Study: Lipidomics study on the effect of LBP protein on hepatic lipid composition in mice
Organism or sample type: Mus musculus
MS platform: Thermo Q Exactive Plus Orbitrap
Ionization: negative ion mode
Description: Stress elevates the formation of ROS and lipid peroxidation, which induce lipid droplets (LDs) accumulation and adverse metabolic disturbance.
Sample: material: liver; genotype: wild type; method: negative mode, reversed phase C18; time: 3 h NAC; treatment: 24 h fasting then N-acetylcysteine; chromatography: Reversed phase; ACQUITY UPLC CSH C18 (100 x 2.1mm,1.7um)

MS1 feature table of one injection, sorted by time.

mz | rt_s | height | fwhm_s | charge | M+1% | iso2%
718.4821 | 478 | 3.7e5 | 5 | - | - | -
311.2227 | 478 | 9.9e4 | 23 | - | - | -
758.4986 | 478 | 8.8e4 | 21 | - | - | -
223.0971 | 478 | 7.6e4 | 15 | - | - | -
335.0514 | 478 | 5.8e4 | 11 | - | - | -
858.5659 | 480 | 9.1e5 | 7 | 1 | 42 | -
962.5370 | 480 | 2.0e5 | 14 | - | - | -
1582.1065 | 480 | 1.5e5 | 6 | - | - | -
1632.1185 | 480 | 1.5e5 | 12 | 1 | 69 | -
229.0252 | 480 | 6.3e4 | 19 | - | - | -
766.5384 | 481 | 6.2e5 | 7 | 1 | 48 | -
206.8909 | 481 | 4.9e5 | 7 | - | - | -
206.6464 | 481 | 4.1e5 | 7 | - | - | -
206.8972 | 481 | 2.0e5 | 7 | - | - | -
1676.1084 | 481 | 1.5e5 | 6 | 1 | 94 | -
1568.0701 | 481 | 1.3e5 | 8 | 1 | 104 | -
956.5191 | 481 | 1.3e5 | 8 | - | - | -
207.1419 | 481 | 1.2e5 | 7 | - | - | -
287.2226 | 481 | 6.1e4 | 22 | - | - | -
816.5307 | 482 | 2.4e5 | 11 | 1 | 61 | -
778.5694 | 482 | 1.7e5 | 5 | - | - | -
843.5483 | 482 | 1.3e5 | 10 | - | - | -
820.5147 | 482 | 1.0e5 | 19 | - | - | -
261.1342 | 482 | 1.0e5 | 65 | - | - | -
391.2255 | 482 | 6.4e4 | 21 | - | - | -
940.5369 | 482 | 6.0e4 | 10 | - | - | -
677.5246 | 482 | 5.6e4 | 5 | - | - | -
733.4814 | 484 | 3.9e5 | 11 | 1 | 46 | -
963.5403 | 484 | 1.2e5 | 11 | - | - | -
241.1806 | 484 | 6.3e4 | 17 | - | - | -
211.1335 | 484 | 6.3e4 | 19 | - | - | -
1189.7561 | 485 | 8.2e5 | 6 | 1 | 91 | -
1237.7769 | 485 | 5.6e5 | 4 | 1 | 76 | 41
832.5514 | 485 | 1.8e5 | 10 | 1 | 35 | -
217.0138 | 485 | 8.9e4 | 156 | - | - | -
1595.0921 | 485 | 8.8e4 | 7 | 1 | 59 | -
780.4800 | 485 | 7.6e4 | 8 | - | - | -
211.0971 | 485 | 7.1e4 | 40 | - | - | -
839.5095 | 485 | 5.6e4 | 14 | - | - | -
304.2363 | 485 | 5.2e4 | 18 | - | - | -
1227.7481 | 487 | 4.8e5 | 6 | 1 | 64 | -
880.5108 | 487 | 2.6e5 | 6 | 1 | 66 | -
822.5407 | 487 | 2.4e5 | 7 | - | - | -
1305.7637 | 487 | 1.6e5 | 6 | - | - | -
1255.7712 | 487 | 1.5e5 | 4 | - | - | -
203.1312 | 487 | 1.2e5 | 7 | - | - | -
293.2118 | 487 | 6.7e4 | 11 | - | - | -
524.2783 | 487 | 6.2e4 | 21 | - | - | -
926.5927 | 488 | 8.9e5 | 7 | 1 | 71 | 20
830.4958 | 488 | 8.1e5 | 7 | 1 | 50 | -
860.5816 | 488 | 1.9e5 | 7 | 1 | 56 | -
1544.0693 | 488 | 1.5e5 | 7 | 1 | 98 | -
784.5118 | 488 | 1.4e5 | 15 | - | - | -
945.5676 | 488 | 7.8e4 | 11 | - | - | -
897.5505 | 489 | 5.2e5 | 8 | 1 | 51 | 15
866.5917 | 489 | 2.5e5 | 7 | 1 | 46 | -
898.4827 | 489 | 1.8e5 | 6 | - | - | -
721.5019 | 489 | 1.4e5 | 7 | - | - | -
759.4984 | 489 | 1.0e5 | 8 | - | - | -
491.3413 | 491 | 5.6e5 | 5 | 1 | 40 | -
804.4815 | 491 | 1.1e5 | 5 | - | - | -
906.5484 | 491 | 8.2e4 | 5 | - | - | -
214.1445 | 491 | 5.5e4 | 21 | - | - | -
868.5320 | 492 | 5.3e5 | 5 | - | - | -
797.5342 | 492 | 3.1e5 | 8 | 1 | 54 | 19
820.5506 | 492 | 2.2e5 | 5 | - | - | -
200.1363 | 492 | 1.5e5 | 5 | - | - | -
810.5281 | 492 | 1.5e5 | 15 | - | - | -
639.4953 | 492 | 9.2e4 | 5 | - | - | -
256.9551 | 492 | 7.3e4 | 17 | - | - | -
377.2728 | 492 | 5.0e4 | 7 | - | - | -
740.5489 | 493 | 7.8e5 | 7 | 1 | 47 | -
847.5345 | 493 | 6.4e5 | 5 | 1 | 61 | -
733.5044 | 493 | 2.0e5 | 7 | - | - | -
215.1284 | 493 | 1.4e5 | 221 | - | - | -
796.5200 | 493 | 9.2e4 | 10 | - | - | -
699.4785 | 493 | 6.6e4 | 18 | - | - | -
239.1287 | 493 | 6.5e4 | 18 | - | - | -
207.1023 | 493 | 5.7e4 | 21 | - | - | -
314.2418 | 493 | 5.2e4 | 10 | - | - | -
1179.7379 | 495 | 8.3e5 | 4 | - | - | -
864.5757 | 495 | 2.6e5 | 5 | - | - | -
437.3637 | 496 | 1.5e5 | 8 | - | - | -
1607.1107 | 496 | 1.2e5 | 6 | - | - | -
411.3479 | 498 | 3.6e5 | 8 | - | - | -
867.5523 | 498 | 2.9e5 | 16 | - | - | -
893.5683 | 498 | 2.2e5 | 16 | - | - | -
840.5328 | 499 | 4.9e5 | 8 | 1 | 69 | 41
1725.1146 | 499 | 2.1e5 | 5 | - | - | -
227.3882 | 499 | 1.7e5 | 9 | - | - | -
834.5697 | 499 | 1.7e5 | 12 | - | - | -
213.3931 | 499 | 1.6e5 | 4 | - | - | -
301.2231 | 500 | 8.2e5 | 11 | - | - | -
1715.1120 | 500 | 4.5e5 | 7 | 1 | 126 | -
806.5449 | 500 | 2.9e5 | 8 | 1 | 51 | 88
687.5436 | 504 | 6.5e5 | 7 | - | - | -
1579.1444 | 504 | 5.5e5 | 6 | 1 | 74 | -
776.5212 | 504 | 1.9e5 | 6 | - | - | -
219.1441 | 505 | 6.5e5 | 8 | - | - | -
1709.1541 | 505 | 5.0e5 | 6 | - | - | -
724.4928 | 505 | 3.6e5 | 11 | - | - | -
945.5672 | 505 | 3.3e5 | 11 | - | - | -
206.9722 | 505 | 3.3e5 | 18 | - | - | -
219.3950 | 505 | 3.1e5 | 8 | - | - | -
219.1507 | 505 | 2.8e5 | 8 | - | - | -
677.5006 | 505 | 2.8e5 | 5 | - | - | -
249.9777 | 505 | 2.1e5 | 19 | - | - | -
775.5099 | 505 | 2.0e5 | 7 | - | - | -
740.5477 | 505 | 1.9e5 | 7 | - | - | -
694.4821 | 505 | 1.8e5 | 5 | - | - | -
804.5185 | 505 | 1.3e5 | 7 | - | - | -
500.2794 | 505 | 9.8e4 | 7 | - | - | -
709.4821 | 507 | 9.0e5 | 7 | 1 | 45 | -
485.2727 | 507 | 6.3e5 | 7 | - | - | -
208.0645 | 507 | 5.2e5 | 7 | - | - | -
480.3098 | 507 | 5.2e5 | 7 | - | - | -
563.2282 | 507 | 5.1e5 | 5 | - | - | -
530.3538 | 507 | 4.3e5 | 7 | - | - | -
799.5493 | 507 | 4.2e5 | 8 | - | - | -
514.2753 | 507 | 4.1e5 | 7 | - | - | -
377.2728 | 507 | 3.7e5 | 7 | - | - | -
906.6179 | 507 | 3.4e5 | 6 | - | - | -
560.2287 | 507 | 3.4e5 | 6 | - | - | -
735.4972 | 507 | 3.2e5 | 6 | - | - | -
801.5648 | 507 | 3.0e5 | 4 | - | - | -
561.2283 | 507 | 3.0e5 | 5 | - | - | -
798.5369 | 507 | 2.5e5 | 5 | - | - | -
866.5473 | 507 | 2.4e5 | 8 | - | - | -
883.5347 | 507 | 2.2e5 | 12 | - | - | -
562.2301 | 507 | 2.1e5 | 4 | - | - | -
575.3580 | 507 | 1.7e5 | 7 | - | - | -
782.4975 | 507 | 1.4e5 | 8 | - | - | -
859.5345 | 507 | 1.4e5 | 7 | - | - | -
235.9258 | 507 | 1.2e5 | 11 | - | - | -
201.1127 | 507 | 1.0e5 | 9 | - | - | -
559.4737 | 507 | 7.8e4 | 8 | - | - | -
243.1964 | 507 | 7.3e4 | 8 | - | - | -
505.3508 | 508 | 8.6e5 | 8 | 1 | 34 | -
486.2799 | 508 | 7.0e5 | 7 | 1 | 34 | -
524.2784 | 508 | 4.6e5 | 7 | 1 | 25 | -
804.5559 | 508 | 3.8e5 | 5 | - | - | -
691.4928 | 508 | 3.3e5 | 6 | 1 | 51 | -
797.5328 | 508 | 3.0e5 | 11 | - | - | -
700.5291 | 508 | 2.7e5 | 7 | - | - | -
864.5402 | 508 | 2.4e5 | 5 | - | - | -
504.3544 | 508 | 2.2e5 | 7 | - | - | -
848.5444 | 508 | 2.0e5 | 5 | - | - | -
833.5180 | 508 | 2.0e5 | 9 | - | - | -
832.5131 | 508 | 1.9e5 | 7 | - | - | -
216.9968 | 508 | 1.9e5 | 14 | - | - | -
806.4971 | 508 | 1.9e5 | 11 | - | - | -
545.3468 | 508 | 1.7e5 | 6 | - | - | -
808.5122 | 508 | 1.6e5 | 9 | - | - | -
311.2228 | 508 | 1.2e5 | 8 | - | - | -
227.1285 | 508 | 1.0e5 | 9 | - | - | -
491.3593 | 510 | 1.4e5 | 9 | - | - | -
242.1760 | 510 | 1.2e5 | 8 | - | - | -
479.3520 | 510 | 1.2e5 | 7 | - | - | -
225.1129 | 510 | 1.2e5 | 5 | - | - | -
631.3353 | 511 | 6.8e5 | 5 | 1 | 57 | -
873.5499 | 511 | 6.0e5 | 5 | - | - | -
874.5576 | 511 | 5.5e5 | 7 | 1 | 32 | -
700.4909 | 511 | 2.5e5 | 8 | 1 | 53 | -
257.9389 | 511 | 1.9e5 | 9 | - | - | -
857.5162 | 511 | 1.9e5 | 9 | - | - | -
208.8837 | 511 | 1.7e5 | 7 | - | - | -
283.1913 | 511 | 1.3e5 | 8 | - | - | -
944.5645 | 512 | 7.2e5 | 12 | - | - | -
810.5664 | 512 | 3.4e5 | 5 | 1 | 60 | -
662.4772 | 512 | 3.1e5 | 7 | 1 | 49 | -
208.6325 | 512 | 1.5e5 | 5 | - | - | -
362.8755 | 514 | 2.3e5 | 9 | - | - | -
685.4820 | 515 | 5.2e5 | 16 | 1 | 53 | -
206.8971 | 518 | 6.5e5 | 7 | - | - | -
1634.1366 | 520 | 7.8e5 | 5 | 1 | 138 | -
900.5656 | 520 | 5.6e5 | 5 | - | - | -
1495.0581 | 520 | 3.1e5 | 8 | - | - | -
1558.1049 | 520 | 3.0e5 | 11 | - | - | -
213.1442 | 523 | 7.6e5 | 8 | - | - | -
720.4971 | 523 | 7.2e5 | 7 | - | - | -
213.3950 | 523 | 4.6e5 | 5 | - | - | -
1675.0772 | 523 | 4.2e5 | 11 | - | - | -
213.1502 | 523 | 3.6e5 | 12 | - | - | -
880.6002 | 526 | 7.4e5 | 8 | - | - | -
327.2328 | 526 | 2.5e5 | 24 | - | - | -
1584.1203 | 527 | 6.0e5 | 9 | 1 | 97 | -
1620.1130 | 527 | 5.4e5 | 5 | - | - | -
1520.0674 | 528 | 7.2e5 | 8 | 1 | 107 | -
908.5680 | 528 | 7.1e5 | 5 | - | - | -
1505.0793 | 528 | 4.2e5 | 8 | 1 | 100 | -
1611.1396 | 530 | 6.0e5 | 10 | - | - | -
873.5551 | 531 | 2.3e5 | 10 | - | - | -
744.5646 | 532 | 9.4e5 | 5 | - | - | -
301.2256 | 533 | 7.2e5 | 5 | - | - | -
846.5519 | 533 | 6.0e5 | 5 | - | - | -
1622.1331 | 533 | 4.2e5 | 5 | - | - | -
934.5816 | 533 | 2.7e5 | 5 | - | - | -
708.4972 | 535 | 5.2e5 | 4 | - | - | -
696.4992 | 535 | 2.3e5 | 12 | - | - | -
216.9968 | 535 | 2.0e5 | 55 | - | - | -
688.4920 | 536 | 8.2e5 | 8 | 1 | 37 | -
207.3949 | 536 | 6.2e5 | 7 | - | - | -
207.1503 | 536 | 5.6e5 | 7 | - | - | -
752.5256 | 536 | 1.6e5 | 12 | - | - | -
890.5905 | 538 | 6.0e5 | 7 | 1 | 54 | -
838.4341 | 538 | 5.8e5 | 5 | 1 | 32 | -
255.2327 | 538 | 2.1e5 | 29 | - | - | -
1528.0377 | 538 | 2.0e5 | 7 | - | - | -
303.2329 | 538 | 1.8e5 | 52 | - | - | -
760.5166 | 538 | 1.5e5 | 20 | - | - | -
904.5663 | 539 | 5.3e5 | 7 | 1 | 64 | -
872.5592 | 540 | 4.5e5 | 22 | - | - | -
1504.0375 | 542 | 3.7e5 | 5 | 1 | 85 | 50
813.5380 | 542 | 2.4e5 | 12 | - | - | -
818.5364 | 542 | 1.5e5 | 21 | - | - | -
1530.0547 | 543 | 6.4e5 | 7 | 1 | 134 | 65
799.5491 | 543 | 4.3e5 | 9 | - | - | -
881.6037 | 543 | 2.9e5 | 13 | - | - | -
864.4484 | 543 | 2.4e5 | 7 | 1 | 83 | -
390.8702 | 543 | 1.8e5 | 30 | - | - | -
1599.1229 | 543 | 1.4e5 | 7 | - | - | -
606.5109 | 544 | 8.1e5 | 7 | 1 | 48 | -
1572.1008 | 544 | 7.9e5 | 5 | 1 | 93 | 54
221.8914 | 544 | 6.0e5 | 5 | - | - | -
1549.1054 | 544 | 5.4e5 | 8 | 1 | 48 | -
955.5541 | 544 | 4.6e5 | 5 | - | - | -
222.1424 | 544 | 3.1e5 | 5 | - | - | -
221.8983 | 544 | 2.5e5 | 5 | - | - | -
920.5638 | 545 | 7.8e5 | 11 | 1 | 63 | -
213.1441 | 545 | 5.8e5 | 7 | - | - | -
213.3949 | 545 | 3.0e5 | 7 | - | - | -
213.1503 | 545 | 2.7e5 | 8 | - | - | -
297.2434 | 545 | 2.3e5 | 21 | - | - | -
225.1129 | 545 | 9.7e4 | 8 | - | - | -
1636.1514 | 547 | 3.1e5 | 7 | 1 | 136 | -
600.5215 | 548 | 6.4e5 | 11 | - | - | -
884.5666 | 548 | 5.7e5 | 7 | - | - | -
1554.0904 | 548 | 5.1e5 | 5 | 1 | 102 | 54
768.5564 | 548 | 5.0e5 | 7 | - | - | -
728.5232 | 548 | 1.7e5 | 13 | - | - | -
201.1127 | 548 | 1.5e5 | 23 | - | - | -
668.5084 | 548 | 1.3e5 | 12 | - | - | -
782.4951 | 549 | 9.3e5 | 7 | 1 | 40 | -
846.4399 | 549 | 9.0e5 | 7 | 1 | 70 | -
301.2263 | 549 | 5.3e5 | 8 | - | - | -
848.5435 | 549 | 5.1e5 | 21 | - | - | -
1512.0493 | 549 | 5.0e5 | 7 | 1 | 79 | -
849.5488 | 549 | 4.6e5 | 16 | - | - | -
933.4486 | 549 | 4.2e5 | 5 | 1 | 58 | -
676.4940 | 549 | 2.9e5 | 5 | - | - | -
736.5499 | 549 | 2.7e5 | 7 | - | - | -
814.4324 | 549 | 2.5e5 | 8 | - | - | -
1504.0719 | 549 | 1.7e5 | 7 | 1 | 74 | -
910.5824 | 551 | 4.1e5 | 5 | - | - | -
362.8752 | 551 | 2.4e5 | 18 | - | - | -
1507.0807 | 551 | 1.9e5 | 7 | - | - | -
215.1284 | 551 | 1.9e5 | 30 | - | - | -
565.5107 | 552 | 5.8e5 | 7 | - | - | -
574.5327 | 552 | 5.0e5 | 7 | - | - | -
592.5287 | 552 | 4.8e5 | 7 | - | - | -
643.5276 | 552 | 4.4e5 | 7 | - | - | -
601.5257 | 552 | 2.2e5 | 13 | - | - | -
1557.1049 | 552 | 2.2e5 | 13 | - | - | -
216.0067 | 552 | 1.4e5 | 17 | - | - | -
871.5726 | 553 | 3.7e5 | 5 | 1 | 57 | -
1551.0616 | 553 | 2.3e5 | 4 | - | - | -
232.9314 | 553 | 1.1e5 | 15 | - | - | -
283.2643 | 553 | 1.1e5 | 12 | - | - | -
208.0645 | 553 | 9.1e4 | 12 | - | - | -
1488.0426 | 555 | 5.0e5 | 8 | 1 | 106 | 59
1520.0476 | 555 | 4.0e5 | 8 | 1 | 93 | -
265.1478 | 555 | 3.6e5 | 18 | - | - | -
636.4819 | 555 | 3.1e5 | 5 | 1 | 53 | -
558.4661 | 555 | 3.1e5 | 5 | - | - | -
762.5682 | 555 | 2.1e5 | 14 | 1 | 58 | -
294.1792 | 555 | 1.6e5 | 24 | - | - | -
909.5581 | 555 | 1.3e5 | 11 | - | - | -
808.5123 | 556 | 8.8e5 | 9 | 1 | 49 | -
840.5167 | 556 | 7.7e5 | 8 | 1 | 60 | -
1514.0581 | 556 | 6.9e5 | 5 | 1 | 108 | -
872.4545 | 556 | 5.0e5 | 8 | 1 | 57 | 33
881.5725 | 556 | 4.1e5 | 5 | - | - | -
1546.0654 | 556 | 4.0e5 | 5 | 1 | 122 | -
1482.0563 | 556 | 3.7e5 | 5 | - | - | -
840.4516 | 556 | 3.3e5 | 5 | 1 | 50 | -
283.1914 | 556 | 1.4e5 | 38 | - | - | -
927.4590 | 556 | 1.2e5 | 7 | - | - | -
823.5506 | 559 | 8.3e5 | 6 | 1 | 51 | 25
795.5302 | 559 | 4.8e5 | 6 | - | - | -
820.5492 | 559 | 1.3e5 | 10 | - | - | -
236.1050 | 559 | 1.0e5 | 11 | - | - | -
902.6031 | 560 | 6.6e5 | 5 | - | - | -
875.5662 | 560 | 5.9e5 | 7 | - | - | -
816.5158 | 560 | 2.9e5 | 5 | - | - | -
734.5140 | 560 | 1.4e5 | 7 | - | - | -
815.5487 | 560 | 7.1e4 | 5 | - | - | -
752.5239 | 562 | 5.5e5 | 7 | 1 | 50 | 15
588.4773 | 562 | 4.1e5 | 5 | - | - | -
666.4926 | 562 | 3.2e5 | 5 | - | - | -
552.4997 | 562 | 2.1e5 | 5 | - | - | -
615.5405 | 562 | 9.7e4 | 5 | - | - | -
858.5247 | 562 | 9.7e4 | 5 | - | - | -
726.5445 | 562 | 9.5e4 | 5 | - | - | -
1506.0817 | 562 | 8.1e4 | 5 | - | - | -
848.5824 | 563 | 8.3e5 | 7 | 1 | 52 | -
832.5118 | 563 | 7.6e5 | 7 | 1 | 51 | -
930.6250 | 563 | 1.5e5 | 8 | - | - | -
257.9388 | 563 | 1.2e5 | 14 | - | - | -
839.5587 | 563 | 1.0e5 | 7 | - | - | -
798.5456 | 564 | 8.6e5 | 5 | - | - | -
834.5747 | 564 | 7.2e5 | 6 | 1 | 52 | -
299.2590 | 564 | 1.0e5 | 19 | - | - | -
778.5638 | 566 | 7.2e5 | 7 | - | - | -
1598.1163 | 566 | 6.8e5 | 7 | 1 | 74 | -
311.2226 | 566 | 1.4e5 | 9 | - | - | -
868.5618 | 567 | 5.7e5 | 10 | 1 | 68 | 51
1688.1847 | 567 | 5.1e5 | 7 | 1 | 97 | 85
213.6483 | 567 | 1.5e5 | 7 | - | - | -
921.5991 | 568 | 3.4e5 | 7 | - | - | -
878.1007 | 568 | 3.3e5 | 8 | - | - | -
895.5807 | 568 | 3.1e5 | 8 | - | - | -
672.4990 | 570 | 5.5e5 | 10 | 1 | 40 | -
702.5074 | 570 | 2.0e5 | 8 | - | - | -
1008.5557 | 570 | 1.7e5 | 10 | - | - | -
1624.1319 | 571 | 7.4e5 | 7 | 1 | 120 | 56
862.5981 | 571 | 4.3e5 | 7 | - | - | -
687.4975 | 571 | 2.6e5 | 15 | - | - | -
281.2485 | 571 | 2.3e5 | 42 | - | - | -
614.5373 | 573 | 8.9e5 | 7 | 1 | 34 | -
737.5142 | 573 | 2.0e5 | 12 | - | - | -
822.4405 | 573 | 1.9e5 | 6 | - | - | -
243.1963 | 573 | 1.2e5 | 10 | - | - | -
291.0409 | 573 | 1.1e5 | 10 | - | - | -
817.5183 | 574 | 3.1e5 | 5 | - | - | -
362.8754 | 575 | 1.2e5 | 13 | - | - | -
211.0972 | 575 | 9.4e4 | 20 | - | - | -
1482.0894 | 576 | 5.5e5 | 7 | 1 | 85 | -
1610.1917 | 576 | 3.2e5 | 5 | - | - | -
1457.0768 | 576 | 2.0e5 | 5 | - | - | -
208.0645 | 576 | 1.1e5 | 9 | - | - | -
843.5873 | 578 | 8.4e5 | 9 | 1 | 46 | -
1508.1070 | 578 | 2.3e5 | 11 | - | - | -
265.1477 | 578 | 2.2e5 | 15 | - | - | -
849.5511 | 578 | 2.1e5 | 8 | - | - | -
201.1127 | 578 | 1.6e5 | 13 | - | - | -
1535.1787 | 579 | 6.7e5 | 8 | 1 | 111 | 60
301.2254 | 579 | 4.2e5 | 16 | - | - | -
901.5812 | 579 | 3.8e5 | 7 | - | - | -
294.1792 | 579 | 1.2e5 | 9 | - | - | -
1638.1698 | 581 | 5.0e5 | 7 | 1 | 90 | -
834.5699 | 581 | 1.3e5 | 13 | - | - | -
842.5946 | 582 | 7.9e5 | 7 | - | - | -
796.5501 | 582 | 2.9e5 | 12 | - | - | -
821.5685 | 582 | 2.8e5 | 8 | - | - | -
795.5518 | 582 | 2.7e5 | 8 | - | - | -
206.9722 | 582 | 2.1e5 | 11 | - | - | -
249.9776 | 582 | 2.1e5 | 54 | - | - | -
201.4007 | 583 | 6.2e5 | 8 | - | - | -
805.5084 | 583 | 5.3e5 | 5 | - | - | -
864.6126 | 583 | 2.9e5 | 5 | - | - | -
913.5808 | 584 | 8.0e5 | 5 | - | - | -
295.2275 | 584 | 1.8e5 | 12 | - | - | -
889.5818 | 586 | 6.6e5 | 12 | - | - | -
838.5993 | 586 | 4.9e5 | 5 | - | - | -
213.6546 | 587 | 8.9e5 | 8 | - | - | -
801.6109 | 587 | 3.3e5 | 13 | - | - | -
213.9053 | 589 | 4.8e5 | 9 | - | - | -
890.4663 | 589 | 4.6e5 | 13 | - | - | -
790.1303 | 590 | 9.0e5 | 8 | 1 | 48 | -
827.6298 | 590 | 4.5e5 | 9 | - | - | -
279.2328 | 590 | 3.8e5 | 20 | - | - | -
220.1526 | 590 | 2.6e5 | 5 | - | - | -
327.2329 | 591 | 2.6e5 | 21 | - | - | -
231.9313 | 592 | 6.0e5 | 13 | - | - | -
736.5289 | 595 | 7.8e5 | 7 | - | - | -
700.5278 | 595 | 4.4e5 | 7 | - | - | -
852.5743 | 595 | 3.4e5 | 24 | 1 | 56 | -
828.5763 | 595 | 2.8e5 | 7 | - | - | -
827.5649 | 595 | 2.7e5 | 14 | - | - | -
714.5092 | 595 | 1.6e5 | 39 | - | - | -
738.5083 | 595 | 1.5e5 | 11 | - | - | -
936.5985 | 596 | 5.3e5 | 5 | - | - | -
628.5534 | 596 | 3.4e5 | 7 | - | - | -
853.6453 | 596 | 3.2e5 | 12 | - | - | -
744.5541 | 596 | 2.4e5 | 8 | - | - | -
723.5163 | 596 | 1.4e5 | 12 | - | - | -
311.2226 | 596 | 1.2e5 | 14 | - | - | -
762.5443 | 598 | 5.6e5 | 7 | - | - | -
904.5931 | 598 | 5.1e5 | 7 | 1 | 65 | -
1640.1828 | 598 | 3.9e5 | 8 | 1 | 101 | 78
207.9050 | 599 | 6.0e5 | 7 | - | - | -
820.5615 | 599 | 4.6e5 | 8 | 1 | 52 | 44
1684.1723 | 599 | 2.3e5 | 7 | 1 | 91 | -
1590.1661 | 599 | 2.1e5 | 8 | - | - | -
763.5128 | 599 | 1.7e5 | 12 | - | - | -
960.5473 | 599 | 1.7e5 | 5 | - | - | -
1536.1260 | 599 | 1.6e5 | 7 | - | - | -
206.9722 | 599 | 1.2e5 | 12 | - | - | -
1281.7346 | 599 | 1.0e5 | 8 | - | - | -
858.6144 | 600 | 9.0e5 | 8 | - | - | -
